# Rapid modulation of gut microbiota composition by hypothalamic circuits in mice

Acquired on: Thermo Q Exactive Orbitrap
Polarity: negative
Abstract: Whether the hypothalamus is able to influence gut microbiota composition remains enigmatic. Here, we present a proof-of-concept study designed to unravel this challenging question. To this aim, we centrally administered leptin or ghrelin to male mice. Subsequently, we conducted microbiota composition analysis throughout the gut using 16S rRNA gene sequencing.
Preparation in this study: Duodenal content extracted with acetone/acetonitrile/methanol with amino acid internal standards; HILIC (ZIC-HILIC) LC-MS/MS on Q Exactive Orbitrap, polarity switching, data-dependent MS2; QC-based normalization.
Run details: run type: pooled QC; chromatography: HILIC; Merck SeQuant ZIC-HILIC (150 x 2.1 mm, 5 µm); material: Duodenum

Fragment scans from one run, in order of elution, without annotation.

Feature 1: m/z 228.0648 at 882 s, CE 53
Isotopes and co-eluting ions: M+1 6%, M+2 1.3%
	68.996  999
	69.999  341
	78.105  75
	78.959  166
	80.964  141
	91.993  294
	112.987  118
	113.991  166
	202.840  96

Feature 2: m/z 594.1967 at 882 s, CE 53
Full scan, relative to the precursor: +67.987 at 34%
	78.959  999
	84.990  132
	91.989  154
	122.883  145
	288.063  154
	482.702  151
	548.920  149

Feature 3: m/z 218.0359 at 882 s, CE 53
	57.366  210
	59.340  187
	73.656  194
	73.763  193
	78.959  999
	83.327  214
	99.673  218
	109.242  217
	112.051  199
	125.770  217
	136.440  224
	197.542  227

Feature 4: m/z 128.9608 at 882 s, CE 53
	62.929  145
	65.365  128
	84.944  999

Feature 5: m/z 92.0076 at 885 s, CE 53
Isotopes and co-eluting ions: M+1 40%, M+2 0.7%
	51.764  845
	59.024  894
	60.162  910
	79.336  999

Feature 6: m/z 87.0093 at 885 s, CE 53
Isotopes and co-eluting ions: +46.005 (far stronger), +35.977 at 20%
	75.883  804
	87.010  999

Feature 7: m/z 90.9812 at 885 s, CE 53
	55.043  829
	72.169  794
	73.886  999
	74.707  737

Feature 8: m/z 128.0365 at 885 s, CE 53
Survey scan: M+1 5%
	72.996  180
	83.049  197
	91.993  250
	108.108  231
	128.037  999

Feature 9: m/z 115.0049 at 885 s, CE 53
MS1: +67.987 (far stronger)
	53.872  751
	54.607  874
	65.026  759
	68.030  795
	71.014  999
	95.309  821

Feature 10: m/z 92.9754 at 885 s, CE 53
	60.030  719
	65.015  999
	70.002  737

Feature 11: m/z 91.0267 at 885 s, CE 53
	59.985  972
	66.243  716
	72.541  839
	72.993  999
	77.869  817

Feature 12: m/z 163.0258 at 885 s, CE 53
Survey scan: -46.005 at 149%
	51.527  727
	75.000  934
	81.355  897
	82.762  815
	87.384  966
	137.211  999

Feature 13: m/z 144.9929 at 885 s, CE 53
	61.979  890
	80.996  788
	91.993  999
	134.173  832

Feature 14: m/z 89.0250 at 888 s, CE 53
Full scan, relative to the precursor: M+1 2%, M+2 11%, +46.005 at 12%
	69.511  17
	71.014  31
	81.160  18
	89.025  999

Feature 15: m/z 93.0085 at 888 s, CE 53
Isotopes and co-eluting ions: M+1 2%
	51.345  497
	52.572  501
	61.115  476
	65.015  999
	65.999  552
	73.245  518
	77.961  559

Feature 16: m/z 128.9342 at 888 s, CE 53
	84.944  999
	108.250  143
	115.933  133

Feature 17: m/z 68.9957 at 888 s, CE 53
	60.332  940
	61.341  999

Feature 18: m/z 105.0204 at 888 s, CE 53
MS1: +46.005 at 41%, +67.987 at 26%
	59.014  999
	64.651  100
	71.077  79
	80.193  90
	84.968  85

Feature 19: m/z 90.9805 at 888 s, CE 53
	51.575  830
	77.494  999

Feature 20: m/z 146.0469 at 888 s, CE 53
	70.580  812
	83.781  887
	91.139  884
	105.022  986
	128.110  914
	134.323  999

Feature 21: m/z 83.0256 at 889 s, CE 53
	66.746  233
	83.026  999

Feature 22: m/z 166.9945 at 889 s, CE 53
	68.996  999
	78.103  400
	91.991  574
	112.126  433

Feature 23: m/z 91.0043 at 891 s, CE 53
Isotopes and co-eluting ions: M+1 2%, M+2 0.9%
	69.483  999
	71.012  992
	87.761  964

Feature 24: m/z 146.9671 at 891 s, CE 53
	61.988  999
	65.090  30
	85.916  30
	87.926  46
	91.991  41

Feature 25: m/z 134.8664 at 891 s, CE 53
	55.052  79
	65.015  245
	66.010  168
	89.025  262
	91.988  142
	91.993  182
	92.026  726
	134.867  999

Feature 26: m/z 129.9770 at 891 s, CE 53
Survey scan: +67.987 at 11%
	52.180  93
	52.437  102
	55.296  80
	59.905  91
	61.988  999
	67.950  99
	87.749  112
	118.205  113
	127.287  121

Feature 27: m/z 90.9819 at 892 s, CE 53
	51.925  602
	63.907  521
	72.993  999

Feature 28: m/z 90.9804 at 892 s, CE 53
	50.092  707
	50.864  742
	54.251  955
	60.454  999
	60.713  768
	65.753  820
	74.848  846

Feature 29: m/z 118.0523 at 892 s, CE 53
	51.298  768
	66.920  806
	74.025  999
	91.990  907
	92.707  957

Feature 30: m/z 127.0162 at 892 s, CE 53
	58.124  70
	61.719  77
	63.866  105
	75.888  88
	80.297  91
	82.947  999
	85.170  90
	91.255  93
	103.086  100
	123.293  93

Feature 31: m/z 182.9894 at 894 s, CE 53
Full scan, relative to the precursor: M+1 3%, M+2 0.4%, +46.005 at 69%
	68.996  999
	112.987  244

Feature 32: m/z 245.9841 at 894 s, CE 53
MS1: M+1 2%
	61.988  999

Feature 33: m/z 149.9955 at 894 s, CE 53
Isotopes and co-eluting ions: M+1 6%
	55.071  519
	70.027  616
	91.924  601
	149.997  999

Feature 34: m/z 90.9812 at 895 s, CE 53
	51.142  864
	51.436  999
	52.932  913
	65.133  883

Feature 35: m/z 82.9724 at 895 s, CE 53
	68.938  999
	72.095  949
	72.099  963

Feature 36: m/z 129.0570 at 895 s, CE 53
	84.944  999
	108.675  144

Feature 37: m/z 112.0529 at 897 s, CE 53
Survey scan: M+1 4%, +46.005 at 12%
	57.291  32
	68.996  64
	91.993  56
	107.350  41
	112.053  999

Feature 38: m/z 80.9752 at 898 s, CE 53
	67.792  999
	73.466  928

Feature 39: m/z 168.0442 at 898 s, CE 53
	50.928  24
	69.979  24
	72.001  24
	76.986  28
	78.959  999
	91.990  34
	111.971  30
	138.878  33
	158.998  33

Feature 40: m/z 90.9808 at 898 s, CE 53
	56.215  930
	57.421  999

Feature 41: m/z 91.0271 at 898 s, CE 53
	57.066  946
	57.805  890
	74.110  971
	86.701  999

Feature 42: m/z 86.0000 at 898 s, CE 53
	57.203  158
	65.082  160
	68.714  180
	79.352  162
	86.000  999

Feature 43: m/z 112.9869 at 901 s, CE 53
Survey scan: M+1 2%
	68.996  999
	112.987  41

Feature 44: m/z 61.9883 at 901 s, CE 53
	61.988  999

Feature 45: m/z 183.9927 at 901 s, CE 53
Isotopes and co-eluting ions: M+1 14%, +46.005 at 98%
	59.012  58
	63.049  49
	68.996  999
	69.999  490
	79.929  65
	113.990  206
	147.145  70

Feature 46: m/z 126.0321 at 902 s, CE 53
	51.494  773
	55.784  767
	68.496  727
	74.499  760
	83.561  831
	91.993  879
	105.964  863
	126.032  999

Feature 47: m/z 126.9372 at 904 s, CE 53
	82.947  999
	91.990  146
	115.942  77

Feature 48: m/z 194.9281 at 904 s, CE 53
	59.014  33
	75.009  105
	79.958  136
	91.991  24
	96.961  999

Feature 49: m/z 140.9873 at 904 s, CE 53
	51.458  802
	59.973  698
	87.651  862
	92.028  838
	95.983  789
	97.635  999

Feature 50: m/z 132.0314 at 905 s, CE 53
	50.838  698
	56.481  671
	57.757  701
	75.709  672
	77.664  741
	86.695  777
	88.041  999
	88.213  914

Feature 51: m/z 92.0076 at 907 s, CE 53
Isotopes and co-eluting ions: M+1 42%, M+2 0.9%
	50.649  853
	52.010  934
	57.900  885
	87.599  999

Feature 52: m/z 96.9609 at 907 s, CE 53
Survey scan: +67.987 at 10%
	78.959  64
	79.958  337
	96.961  999

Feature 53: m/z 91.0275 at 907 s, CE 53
	51.496  735
	60.080  999

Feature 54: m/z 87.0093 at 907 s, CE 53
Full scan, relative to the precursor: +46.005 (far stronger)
	64.461  524
	87.009  999

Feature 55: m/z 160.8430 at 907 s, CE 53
	60.004  232
	71.043  237
	82.888  204
	144.895  264
	160.844  999

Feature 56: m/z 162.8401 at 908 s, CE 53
	57.850  202
	63.569  227
	66.559  225
	120.688  230
	162.840  999

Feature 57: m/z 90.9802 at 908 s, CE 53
	84.438  999

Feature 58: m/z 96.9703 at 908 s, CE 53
	78.960  207
	79.958  999

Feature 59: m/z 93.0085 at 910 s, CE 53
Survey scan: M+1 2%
	57.192  538
	62.106  593
	65.015  646
	74.742  630
	82.323  610
	93.010  999

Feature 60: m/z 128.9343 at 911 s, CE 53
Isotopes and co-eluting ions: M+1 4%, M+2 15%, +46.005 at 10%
	50.756  88
	53.736  100
	70.044  111
	75.737  110
	84.944  999

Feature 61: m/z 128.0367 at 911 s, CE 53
	54.158  251
	55.748  268
	59.661  308
	69.029  243
	69.255  246
	73.009  287
	74.497  288
	85.857  297
	128.037  999

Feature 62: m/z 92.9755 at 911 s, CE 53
	55.432  999
	61.379  842

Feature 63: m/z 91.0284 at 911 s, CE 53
	54.303  779
	56.320  947
	56.888  839
	57.833  999
	77.711  983
	85.215  875
	85.355  973

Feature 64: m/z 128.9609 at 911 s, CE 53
	70.293  93
	74.394  112
	84.944  999
	85.729  112
	86.785  103
	104.905  107
	117.358  110

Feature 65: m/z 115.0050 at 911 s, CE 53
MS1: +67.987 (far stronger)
	68.764  628
	68.996  910
	81.211  782
	87.228  733
	91.902  655
	91.992  999

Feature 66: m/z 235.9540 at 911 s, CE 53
	61.988  999
	91.992  100
	96.936  76
	98.891  67
	162.886  82
	168.005  81
	174.983  81
	215.808  67

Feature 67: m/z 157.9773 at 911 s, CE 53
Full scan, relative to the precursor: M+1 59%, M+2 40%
	52.679  50
	54.778  49
	61.988  999
	101.419  51
	112.053  90
	138.232  60

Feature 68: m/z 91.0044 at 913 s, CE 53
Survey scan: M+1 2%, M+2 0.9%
	54.985  801
	56.076  879
	78.891  999

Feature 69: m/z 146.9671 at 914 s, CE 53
	61.988  999

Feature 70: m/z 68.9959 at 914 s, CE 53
	55.523  999
	55.621  766

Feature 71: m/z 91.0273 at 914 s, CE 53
	50.992  999
	54.110  750
	61.146  786
	65.866  841
	76.107  740
	80.581  718
	86.616  846
	91.029  924

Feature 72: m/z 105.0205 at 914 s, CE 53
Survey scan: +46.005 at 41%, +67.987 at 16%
	59.014  999
	61.381  89
	79.464  93
	93.914  113
	96.889  104

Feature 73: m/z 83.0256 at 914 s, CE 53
	50.818  135
	67.737  137
	83.026  999

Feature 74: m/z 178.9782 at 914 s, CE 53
	56.497  171
	59.795  159
	84.991  999
	91.992  273
	93.383  168

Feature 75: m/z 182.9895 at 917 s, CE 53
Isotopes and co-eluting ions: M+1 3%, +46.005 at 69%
	68.996  999
	112.987  272

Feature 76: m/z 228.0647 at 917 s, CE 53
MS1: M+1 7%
	61.026  42
	78.959  999
	91.991  39
	168.044  96

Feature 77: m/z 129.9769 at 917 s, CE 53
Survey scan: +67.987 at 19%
	51.517  44
	52.733  50
	55.857  47
	57.467  46
	61.792  50
	61.988  999
	81.452  45
	101.010  54
	105.181  53
	109.307  51
	110.213  57

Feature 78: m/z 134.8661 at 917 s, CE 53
	56.028  68
	58.018  71
	62.059  62
	65.015  297
	66.010  90
	75.009  79
	89.025  186
	92.026  776
	134.867  999

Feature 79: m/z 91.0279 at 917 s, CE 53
	56.772  740
	58.228  999
	58.453  930
	59.281  899
	71.607  941

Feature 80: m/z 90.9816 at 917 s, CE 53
	55.309  797
	64.080  898
	75.299  910
	78.495  999
	79.170  959

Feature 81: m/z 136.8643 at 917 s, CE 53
	53.949  153
	69.930  142
	93.035  410
	136.864  999

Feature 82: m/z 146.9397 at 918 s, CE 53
	61.988  999

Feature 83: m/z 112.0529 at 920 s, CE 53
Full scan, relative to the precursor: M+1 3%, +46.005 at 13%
	52.635  44
	57.151  42
	59.819  42
	67.878  41
	68.996  77
	75.864  45
	95.585  39
	112.053  999

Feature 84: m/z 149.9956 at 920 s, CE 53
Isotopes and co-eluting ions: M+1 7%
	57.282  496
	60.013  491
	67.112  577
	87.019  585
	123.304  518
	140.303  605
	149.996  999

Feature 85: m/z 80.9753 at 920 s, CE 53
	54.808  894
	56.169  999
	56.507  789
	60.359  903
	75.783  991

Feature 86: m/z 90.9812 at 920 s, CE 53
	50.478  708
	77.250  917
	80.134  999

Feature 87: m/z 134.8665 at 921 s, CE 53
	50.978  60
	65.015  272
	89.025  173
	91.989  63
	92.026  577
	115.912  67
	134.867  999

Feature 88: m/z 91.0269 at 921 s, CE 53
	58.445  999
	60.080  747
	60.449  747
	77.922  958

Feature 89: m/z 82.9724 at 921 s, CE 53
	50.837  695
	51.475  896
	65.956  876
	67.810  999
	76.738  968

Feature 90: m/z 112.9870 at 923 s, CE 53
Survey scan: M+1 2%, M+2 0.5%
	68.996  999
	112.987  36

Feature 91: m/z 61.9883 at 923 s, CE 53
	61.988  999
